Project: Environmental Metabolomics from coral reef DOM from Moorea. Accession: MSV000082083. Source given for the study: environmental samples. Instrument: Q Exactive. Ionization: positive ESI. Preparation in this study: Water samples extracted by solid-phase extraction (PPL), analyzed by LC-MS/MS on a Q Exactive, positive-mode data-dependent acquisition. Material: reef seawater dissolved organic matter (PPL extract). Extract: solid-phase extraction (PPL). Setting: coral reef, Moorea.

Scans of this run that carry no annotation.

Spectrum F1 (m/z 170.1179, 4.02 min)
strong (>30%): 79.0544 83.0857 97.1012 107.0855 124.1122 125.0961 135.0804 142.1227 170.1176
medium (5-30%): 81.0701 86.0601 93.0699 100.0757 100.1121 109.1012 117.0699 152.1071 153.0911

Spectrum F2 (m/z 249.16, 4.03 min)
strong (>30%): 231.1498 249.1601
medium (5-30%): 203.1554 216.1261 227.1046
weak (<5%): 149.0602 161.0963 183.0786 188.1313 189.0900 203.1048 204.1391 205.0916 231.1004 232.1336

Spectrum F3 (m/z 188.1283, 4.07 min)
strong (>30%): 107.0857 125.0963 170.1178
medium (5-30%): 79.0545 83.0858 97.1013 114.0915 124.1122 135.0806 142.1229 152.1072 153.0912
weak (<5%): 81.0702 93.0699 109.1013 128.0708 146.0816 171.1019

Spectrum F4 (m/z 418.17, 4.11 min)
strong (>30%): 77.0056 95.0160 145.0682 147.0474
medium (5-30%): 121.0318 165.0580 189.0942 191.0734 235.0992 319.1174 337.1279 365.1237 365.1987 383.1327
weak (<5%): 233.1196 291.1227 305.1020 347.1127

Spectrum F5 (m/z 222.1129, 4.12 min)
strong (>30%): 194.1178 222.1130
medium (5-30%): 176.1068 177.0913 204.1022 204.1389 205.0859
weak (<5%): 131.0859 134.0602 136.1120 148.0755 148.1122 149.0962 158.0965 177.1103 178.1229 190.1229 204.0659

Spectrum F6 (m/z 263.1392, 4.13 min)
strong (>30%): 263.1393
medium (5-30%): 152.0707 245.1279
weak (<5%): 105.0699 109.0650 110.0601 143.0858 145.1017 157.1013 171.1172 175.1115 189.0888 203.1073 217.0857 217.1206 218.1174 219.1505 246.1128

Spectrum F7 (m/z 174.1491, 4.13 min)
strong (>30%): 81.0701 93.0700 97.1013 121.1013 139.1118
medium (5-30%): 79.0545 83.0493 86.0602 95.0856 97.0649 100.0757 111.1169 114.1278 156.1385
weak (<5%): 83.0857 114.0914 157.1225 174.1490

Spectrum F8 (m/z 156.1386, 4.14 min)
strong (>30%): 81.0702 97.0649 97.1013 100.0758 121.1013 139.1119 156.1386
medium (5-30%): 79.0545 83.0494 86.0603 93.0700 95.0857 111.1170 114.0552 114.0915 114.1279 124.0477
weak (<5%): 110.0600

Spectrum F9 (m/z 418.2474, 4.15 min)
strong (>30%): 95.0160 145.0681 147.0473
medium (5-30%): 77.0056 121.0317 165.0578 189.0943 191.0735 235.0996 337.1283 365.1239 365.1991 383.1319
weak (<5%): 233.1196 291.1227 319.1184 347.1125 355.1399

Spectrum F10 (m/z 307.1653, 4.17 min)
strong (>30%): 289.1548 307.1656
medium (5-30%): 191.0825 201.0902 257.1283 275.1399 289.1145
weak (<5%): 143.0862 145.1018 157.1011 159.0807 173.0960 187.1112 215.1053 243.1380 261.1163 261.1585 271.1311

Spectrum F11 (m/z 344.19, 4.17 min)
strong (>30%): 148.1122 344.1865
medium (5-30%): 309.1336
weak (<5%): 189.0915 197.1734 243.1020 245.1175 263.0923 263.1281 281.1028 281.1384 291.0869 291.1230 309.0973 312.2003 326.1747 327.1071 327.1444

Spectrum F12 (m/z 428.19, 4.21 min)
strong (>30%): 193.0490 195.0654 287.1281 301.1069 301.1432 329.1017 329.1384 333.1337 347.1122 347.1500 357.1340 365.1232 375.1064 375.1449 393.1166 393.1559 411.1187 411.1668

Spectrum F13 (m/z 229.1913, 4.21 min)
strong (>30%): 100.1122 156.1386 173.1651 229.1914
medium (5-30%): 211.1808
weak (<5%): 83.0858 86.0602 117.1388 151.0756 169.0863

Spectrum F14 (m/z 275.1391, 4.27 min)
strong (>30%): 230.1179 275.1391
medium (5-30%): 94.0652 122.0602 133.1012 136.0759 137.0600 145.1012 157.1014 159.1170 161.0964 187.1121 188.1072 190.1227 202.1232 204.1385 229.0842 232.1333

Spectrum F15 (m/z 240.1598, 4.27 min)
strong (>30%): 204.1387 222.1492
medium (5-30%): 79.0545 80.0498 94.0653 96.0809 105.0700 108.0810 126.0916 145.1014 152.1072 159.1172 176.1435 180.1382 186.1278 187.1118 222.1163 240.1600

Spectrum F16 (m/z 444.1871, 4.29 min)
strong (>30%): 299.1278 303.1230 317.1384 345.1335 349.1288 363.1448 373.1279 391.1388 409.1528 427.1657
medium (5-30%): 243.1013 257.1176 285.1124 317.1024 331.1179 363.1066 381.1113 381.1610

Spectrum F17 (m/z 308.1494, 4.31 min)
strong (>30%): 290.1390 308.1495
medium (5-30%): 230.1181 258.1129 262.1442 276.1231
weak (<5%): 188.1068 202.1229

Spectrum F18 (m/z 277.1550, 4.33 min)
strong (>30%): 204.1388 232.1337 277.1551
medium (5-30%): 130.0865 147.1171 161.0965 161.1329 176.1438 189.1278 190.1230
weak (<5%): 119.0857 120.0811 133.1013 148.0757 159.1173 162.1280 187.1121 245.1292

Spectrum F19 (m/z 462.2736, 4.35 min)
strong (>30%): 95.0160 147.0474
medium (5-30%): 77.0056 121.0317 145.0682 165.0580 189.0944 191.0737 409.2265
weak (<5%): 235.0997

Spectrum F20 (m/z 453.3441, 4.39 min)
strong (>30%): 114.0915 209.1652 322.2492 435.3337 453.3443
medium (5-30%): 96.0809 113.1075 226.1918 228.1597 340.2602
weak (<5%): 208.1812 227.1758 321.2649 339.2757

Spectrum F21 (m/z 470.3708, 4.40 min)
strong (>30%): 435.3339 453.3445
medium (5-30%): 96.0810 114.0916 209.1653 226.1918 322.2493
weak (<5%): 113.1076 227.1760 228.1599 339.2754 340.2603 417.1595 435.1745

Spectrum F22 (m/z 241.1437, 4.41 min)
strong (>30%): 101.0235 123.1170 223.1334 241.1436
medium (5-30%): 85.0286 95.0857 107.0857 109.0651 121.0650 121.1014 123.0807 125.0963 139.1120 149.0600 149.0964 165.0914 167.0708 205.1227

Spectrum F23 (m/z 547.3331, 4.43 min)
strong (>30%): 89.0599 133.0862
medium (5-30%): 87.0443 177.1125
weak (<5%): 131.0707 447.3477

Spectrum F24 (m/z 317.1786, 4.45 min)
strong (>30%): 317.1820
medium (5-30%): 81.0703 93.0702 95.0493 95.0857 97.0650 105.0700 107.0857 109.0652 119.0855 121.0653 123.1174 135.0807 149.0963 163.0761 165.0918 221.0809 271.1342

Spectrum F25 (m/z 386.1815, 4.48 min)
strong (>30%): 287.1279 305.1021 305.1385 315.1227 323.1124 323.1493 333.1335 351.1072 351.1447 369.1554
medium (5-30%): 227.1071 231.1021 245.1179 259.0977 259.1328 273.1124 291.1229 369.1176

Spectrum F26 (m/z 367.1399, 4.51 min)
strong (>30%): 171.1168 187.1120 201.0914 215.1073 229.1224 233.1660 243.1021 257.1171 275.1298 285.1132 303.1240 321.1358 331.1187 331.1557 335.1231 349.1275 349.1662 367.1408

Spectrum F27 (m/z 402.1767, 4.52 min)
strong (>30%): 289.1069 303.1227 307.1178 321.1332 331.1175 339.1441 349.1285 367.1386 385.1496
medium (5-30%): 215.1077 229.1226 243.1024 257.1173 261.1123 275.1278 335.1123 349.1657 353.1241

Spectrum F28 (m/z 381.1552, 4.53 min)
strong (>30%): 257.1161 299.1276 317.1075 317.1445 345.1342 349.1382 363.1476 381.1572
medium (5-30%): 147.0807 173.0963 213.0918 215.1069 229.1219 253.1227 271.1334 275.1281 303.1235 335.1524

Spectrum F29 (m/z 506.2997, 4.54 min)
strong (>30%): 95.0160 147.0474
medium (5-30%): 77.0056 121.0317 145.0680 165.0580 189.0943 191.0735 235.0999
weak (<5%): 453.2525

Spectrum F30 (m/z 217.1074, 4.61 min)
strong (>30%): 111.0442 155.0704 173.0811 217.1072
medium (5-30%): 83.0493 89.0598 101.0598 127.0755 129.0547 199.0965
weak (<5%): 83.0857 85.0650 89.0236 113.0597 157.1013 171.1170 175.0754

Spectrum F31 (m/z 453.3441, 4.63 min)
strong (>30%): 100.1121 209.1651 435.3334 453.3440
medium (5-30%): 182.1541 210.1490 226.1916 326.2802 336.2283
weak (<5%): 83.0857 111.0441 127.0867 128.0706 139.0867 227.1756 228.1596 335.2442 417.3231

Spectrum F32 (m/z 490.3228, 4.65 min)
strong (>30%): 89.0599 103.0755 133.0861 147.1018
medium (5-30%): 87.0442 177.1124 473.2970
weak (<5%): 117.0911 131.0704 221.1386 437.1420 447.3469 455.1526

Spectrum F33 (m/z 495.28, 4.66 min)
strong (>30%): 495.2838
medium (5-30%): 93.0698 95.0492 107.0856 109.0650 111.0442 119.0858 125.0600 135.0804 147.0803 161.0963 163.0757 189.0919 203.1066 395.1492 403.1389 447.3456 477.1752

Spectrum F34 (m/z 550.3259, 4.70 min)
strong (>30%): 95.0160 147.0474
medium (5-30%): 77.0057 121.0316 145.0681 165.0579 189.0943 191.0737 235.1000
weak (<5%): 117.0910 119.0161 230.1757 497.2784

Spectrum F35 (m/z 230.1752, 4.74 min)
strong (>30%): 130.1228 174.1128 230.1749
medium (5-30%): 112.1122
weak (<5%): 213.1126

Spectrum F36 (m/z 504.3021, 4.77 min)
strong (>30%): 89.0599 117.0548
medium (5-30%): 133.0861 161.0812 177.1124
weak (<5%): 87.0443 103.0391 103.0754 487.2735

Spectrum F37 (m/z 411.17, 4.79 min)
strong (>30%): 173.0964 227.1075 231.1018 269.1178 283.1328 287.1283 297.1120 301.1437 311.1272 315.1236 329.1384 333.1341 347.1497 357.1334 375.1450 376.1440 393.1559 394.1534

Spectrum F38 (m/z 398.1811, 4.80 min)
strong (>30%): 317.1387 335.1498 345.1334 363.1441 381.1555
medium (5-30%): 229.1223 257.1180 271.1332 285.1126 289.1434 299.1276 303.1231 327.1234 335.1119 345.1704 363.1064 363.1815 398.1803

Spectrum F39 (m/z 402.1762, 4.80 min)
strong (>30%): 261.1126 275.1282 289.1076 303.1226 307.1182 321.1337 331.1179 335.1123 339.1446 349.1288 349.1659 367.1389 385.1494
medium (5-30%): 215.1069 243.1022 325.1281 353.1237 367.1766

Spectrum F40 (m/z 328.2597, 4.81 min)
strong (>30%): 114.0915
medium (5-30%): 131.1181 227.1757 244.2022 328.2594
weak (<5%): 113.1075 197.1651 198.1490 226.1918 228.1598 310.2488 311.2328

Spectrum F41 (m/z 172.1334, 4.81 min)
strong (>30%): 95.0857 123.0806
medium (5-30%): 79.0545 81.0702 98.0966 109.1014 140.1071 172.1335
weak (<5%): 93.0701 97.1013 105.0701 112.1122 120.0810 122.0966 130.0653 155.1069

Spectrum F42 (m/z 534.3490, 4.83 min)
strong (>30%): 89.0599 103.0755 133.0861 147.1017
medium (5-30%): 87.0444 177.1125 447.3437 517.3226
weak (<5%): 95.0489 117.0912 131.0706 221.1393 516.1896 534.3459

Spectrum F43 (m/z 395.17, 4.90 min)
strong (>30%): 185.0963 187.1117 199.1120 229.1224 243.1377 253.1233 271.1334 285.1491 313.1437 317.1400 331.1192 331.1548 349.1656 359.1501 377.1235 377.1635 378.1590 395.1729

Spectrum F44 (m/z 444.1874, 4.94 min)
strong (>30%): 257.1172 285.1127 303.1228 317.1391 331.1177 345.1338 349.1285 363.1442 377.1216 381.1559 391.1356 391.1772 409.1478 427.1627
medium (5-30%): 127.0757 313.1075 373.1694 395.1307

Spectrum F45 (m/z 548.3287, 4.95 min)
strong (>30%): 89.0599 117.0548
medium (5-30%): 87.0443 133.0862 161.0813 177.1126
weak (<5%): 103.0393 131.0708 531.3019

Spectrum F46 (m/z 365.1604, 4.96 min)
strong (>30%): 213.1274 241.1222 255.1380 259.1321 301.1436 319.1548 329.1387 347.1526 365.1619
medium (5-30%): 93.0701 123.0804 157.1013 171.1169 185.0966 187.1120 199.1119 283.1334 333.1432

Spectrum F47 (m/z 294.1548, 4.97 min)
strong (>30%): 87.0443 105.0549 155.0706 173.0812
medium (5-30%): 191.0918 259.1175 276.1235 276.2324
weak (<5%): 150.0916 258.1130 277.1281

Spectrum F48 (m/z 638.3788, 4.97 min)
strong (>30%): 95.0161 147.0474
medium (5-30%): 77.0056 89.0599 121.0319 145.0682 165.0579 189.0943 191.0737 235.1000
weak (<5%): 87.0443 117.0911 133.0860 585.3333

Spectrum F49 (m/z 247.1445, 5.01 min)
strong (>30%): 202.1230 247.1452
medium (5-30%): 174.0917 174.1280 212.1076 230.1180
weak (<5%): 131.0857 145.1007 148.1124 157.1017 159.1171 173.0848 176.1072 184.1129 187.1122 188.1072 200.0950 229.1371

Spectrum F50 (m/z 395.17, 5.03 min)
strong (>30%): 109.0649 135.0805 171.1170 197.0963 201.0914 229.1214 243.1374 257.1163 271.1334 285.1487 299.1280 313.1432 317.1400 331.1183 331.1556 359.1494 377.1644 395.1712

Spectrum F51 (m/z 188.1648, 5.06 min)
strong (>30%): 97.0651 135.1171 153.1277
medium (5-30%): 79.0543 81.0701 83.0859 86.0602 93.0702 95.0857 100.0759 107.0857 109.1013 111.0810 111.1171 128.0709 142.0866 146.0812 170.1541

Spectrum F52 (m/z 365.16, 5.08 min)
strong (>30%): 157.1015 171.1169 199.1120 213.1273 227.1075 241.1222 255.1388 273.1487 283.1332 287.1295 301.1440 319.1563 329.1386 333.1422 347.1520 365.1616
medium (5-30%): 121.0649 187.1125

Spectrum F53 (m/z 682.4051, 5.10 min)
strong (>30%): 95.0161 147.0475
medium (5-30%): 77.0057 89.0598 121.0315 145.0682 165.0580 189.0947 191.0740 235.0990
weak (<5%): 87.0442 117.0910 118.0322 133.0861

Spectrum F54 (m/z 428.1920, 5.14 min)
strong (>30%): 287.1277 301.1435 315.1229 329.1387 333.1337 347.1495 365.1607 375.1446 393.1562 411.1685
medium (5-30%): 273.1123 283.1332 305.1391 351.1450 357.1333 361.1281 379.1400 393.1162

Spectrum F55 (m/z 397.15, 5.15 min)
strong (>30%): 109.0650 187.1120 199.1125 241.1235 273.1124 287.1284 301.1073 315.1229 315.1591 319.1184 333.1341 343.1538 361.1258 361.1666 362.1691 379.1349 379.1829 397.1465

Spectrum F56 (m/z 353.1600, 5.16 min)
strong (>30%): 115.0393 145.1014 157.1011 159.1168 173.0964 185.1329 201.0917 229.1228 243.1386 247.1324 271.1333 275.1285 289.1439 307.1544 317.1390 321.1428 335.1500 353.1602

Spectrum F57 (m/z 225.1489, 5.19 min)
strong (>30%): 85.0286 123.1170 207.1383
medium (5-30%): 81.0701 95.0856 99.0442 107.0857 109.0649 121.1013 123.0807 125.0962 149.0963 151.0755 167.1069 179.1069 183.1382 207.1018 225.1484

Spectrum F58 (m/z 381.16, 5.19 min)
strong (>30%): 157.1013 187.1122 215.1070 229.1230 243.1386 257.1175 271.1333 275.1285 285.1126 289.1443 299.1280 303.1237 317.1392 335.1502 345.1331 345.1681 363.1455 363.1869

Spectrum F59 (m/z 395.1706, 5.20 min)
strong (>30%): 109.0650 119.0860 157.1015 185.0965 229.1224 243.1388 257.1164 271.1330 285.1129 285.1484 303.1234 313.1439 317.1395 331.1550 359.1501 377.1154 377.1611 395.1708

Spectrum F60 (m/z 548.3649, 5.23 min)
strong (>30%): 89.0599 133.0862
medium (5-30%): 81.0702 87.0443 99.0806 143.1070 177.1125 187.1330 195.1236 239.1493 283.1755 531.3385
weak (<5%): 107.0705 131.0708 151.0965 231.1593 249.1699 447.3478
